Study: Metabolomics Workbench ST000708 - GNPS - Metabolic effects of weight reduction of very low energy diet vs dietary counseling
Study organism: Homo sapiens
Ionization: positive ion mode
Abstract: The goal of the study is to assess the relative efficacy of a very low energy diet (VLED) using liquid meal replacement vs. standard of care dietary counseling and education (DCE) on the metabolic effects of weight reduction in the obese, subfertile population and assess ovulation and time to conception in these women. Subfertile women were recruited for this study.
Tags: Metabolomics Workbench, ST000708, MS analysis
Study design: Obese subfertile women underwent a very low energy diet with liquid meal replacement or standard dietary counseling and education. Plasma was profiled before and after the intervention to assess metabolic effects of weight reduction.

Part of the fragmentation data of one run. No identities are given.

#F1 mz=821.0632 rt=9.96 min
ProductMz  Abund
520.4445   0.533
521.4505   0.793
522.4598   0.907
523.4627   1.000
546.4575   0.519
547.4630   0.761
574.4920   0.364
575.4948   0.546
577.5094   0.463
603.5250   0.649

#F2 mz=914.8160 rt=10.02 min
ProductMz  Abund
88.1129    0.141
601.5199   0.014
603.5330   0.279
615.4988   0.015
897.7545   0.063
914.8129   1.000

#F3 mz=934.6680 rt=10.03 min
ProductMz  Abund
588.5022   0.023
849.6984   0.684
852.7072   0.025
876.7142   0.387
934.6730   1.000

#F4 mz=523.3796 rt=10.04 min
ProductMz  Abund
109.0983   0.017
133.1357   0.019
169.0882   0.053
197.0795   0.235
211.0938   0.032
441.3177   0.023
477.3789   0.030
491.3557   0.093
505.3735   0.183
523.3811   1.000

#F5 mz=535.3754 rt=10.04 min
ProductMz  Abund
91.0502    0.032
93.0659    0.024
147.1182   0.020
151.0872   0.020
197.0821   0.362
237.1074   0.123
307.1227   0.044
475.2864   0.036
475.3849   0.072
535.3820   1.000

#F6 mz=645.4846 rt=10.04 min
ProductMz  Abund
159.1188   0.017
197.0788   0.230
237.1134   0.049
263.1246   0.022
613.4684   0.079
645.4865   1.000

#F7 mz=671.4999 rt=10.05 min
ProductMz  Abund
95.0837    0.036
147.1165   0.074
163.1454   0.062
187.1498   0.100
197.0770   0.244
203.1815   0.070
671.4919   1.000

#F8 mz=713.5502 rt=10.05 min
ProductMz  Abund
151.0716   0.012
195.1029   0.007
197.0802   0.197
211.0928   0.007
468.4219   0.077
496.4501   0.045
591.4535   0.025
713.5490   1.000

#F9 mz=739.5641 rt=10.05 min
ProductMz  Abund
197.0843   0.352
229.1930   0.103
367.1872   0.175
467.4525   0.049
739.5633   1.000

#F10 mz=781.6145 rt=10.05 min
ProductMz  Abund
197.0802   0.095
507.4373   0.093
508.4431   0.188
524.4787   0.197
535.4713   0.148
536.4759   0.128
551.5031   0.152
552.5071   0.257
746.6265   0.110
781.6153   1.000

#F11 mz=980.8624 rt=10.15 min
ProductMz  Abund
100.1145   0.016
102.1272   0.171
291.2211   0.014
927.7972   0.081
945.7956   0.078
963.7359   0.438
980.8554   1.000

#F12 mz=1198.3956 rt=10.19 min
ProductMz  Abund
88.1105    0.149
808.8055   0.067
1198.3934  1.000

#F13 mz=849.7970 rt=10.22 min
ProductMz  Abund
549.4818   0.532
550.4891   0.779
551.4935   0.845
552.4992   0.687
574.4897   0.384
575.4965   0.904
576.4994   1.000
577.5096   0.634
578.5120   0.544
832.7357   0.437

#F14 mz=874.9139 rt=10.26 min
ProductMz  Abund
574.4914   0.360
575.4979   0.647
576.5057   0.919
577.5092   1.000
578.5216   0.222
579.5251   0.237
600.5066   0.703
601.5099   0.853
603.5248   0.217
857.7504   0.819

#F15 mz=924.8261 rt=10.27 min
ProductMz  Abund
576.5045   0.348
577.5099   0.358
599.5026   0.449
601.5154   0.359
602.5222   0.310
603.5257   0.339
625.5145   0.318
627.5322   1.000
651.5255   0.146
907.7675   0.835

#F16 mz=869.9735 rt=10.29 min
ProductMz  Abund
88.1145    1.000
88.1255    0.227
89.1185    0.171
261.2210   0.293
305.2569   0.211
543.4689   0.563

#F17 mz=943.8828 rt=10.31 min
ProductMz  Abund
88.1128    1.000
89.1175    0.156
100.1135   0.163
325.2071   0.063
877.7350   0.087

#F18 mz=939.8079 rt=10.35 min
ProductMz  Abund
59.0605    0.019
577.5221   0.027
578.5248   0.065
665.5442   0.029
854.7286   0.390
857.7496   0.025
879.6523   0.025
904.7498   0.069
922.8107   0.046
939.8118   1.000

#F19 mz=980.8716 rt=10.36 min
ProductMz  Abund
88.1139    0.014
100.1122   0.064
291.2268   0.017
612.4801   0.017
626.5104   0.015
640.5034   0.019
853.7003   0.025
879.7202   0.013
963.7283   0.172
980.8610   1.000

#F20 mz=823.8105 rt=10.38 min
ProductMz  Abund
522.4611   0.117
523.4728   0.521
524.4756   0.765
549.4882   0.653
550.4912   1.000
551.5026   0.194
552.5073   0.365
577.5192   0.365
578.5227   0.726
606.5527   0.078

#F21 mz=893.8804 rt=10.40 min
ProductMz  Abund
88.1131    1.000
89.1165    0.103
549.5004   0.033
615.4938   0.035
828.6420   0.041
828.6828   0.046
858.7031   0.073
858.7405   0.042
890.9172   0.042

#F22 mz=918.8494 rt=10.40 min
ProductMz  Abund
88.1129    0.354
612.8821   0.015
613.8925   0.239
614.8951   0.254
918.8491   1.000

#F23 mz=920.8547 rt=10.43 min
ProductMz  Abund
88.1129    0.097
102.1290   0.034
613.8884   0.208
614.8950   0.651
615.8975   1.000
616.8998   0.323
920.8549   0.676

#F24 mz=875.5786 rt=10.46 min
ProductMz  Abund
574.4910   0.097
575.5029   0.709
576.5060   0.936
577.5178   0.660
578.5212   0.877
601.5185   0.674
602.5219   1.000
603.5345   0.091
604.5367   0.181
858.7639   0.399

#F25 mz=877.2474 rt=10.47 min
ProductMz  Abund
575.4995   0.260
576.5072   0.730
577.5116   1.000
578.5203   0.719
579.5256   0.725
601.5189   0.181
602.5221   0.708
603.5261   0.897
604.5331   0.185
859.7682   0.187

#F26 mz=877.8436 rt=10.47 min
ProductMz  Abund
575.5011   0.156
576.5058   0.490
577.5109   0.900
578.5168   1.000
579.5266   0.724
580.5294   0.597
602.5234   0.397
603.5256   0.850
604.5300   0.765
860.7698   0.306

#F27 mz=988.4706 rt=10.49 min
ProductMz  Abund
88.1129    0.425
905.7611   0.062
906.7568   1.000

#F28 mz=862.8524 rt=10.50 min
ProductMz  Abund
549.4871   0.062
561.4882   0.093
563.5027   1.000
565.5186   0.339
575.5035   0.390
577.5186   0.571
589.5190   0.729
591.5339   0.156
603.5345   0.526
845.7593   0.088

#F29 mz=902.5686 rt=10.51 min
ProductMz  Abund
578.5237   0.091
600.5073   0.272
601.5157   0.526
602.5235   0.847
603.5278   1.000
604.5387   0.657
605.5424   0.687
628.5391   0.104
629.5434   0.139
885.7847   0.566

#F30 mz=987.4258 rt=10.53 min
ProductMz  Abund
88.1127    0.030
102.1291   0.030
829.7232   0.136
905.7571   1.000
927.7291   0.046
987.4229   0.320
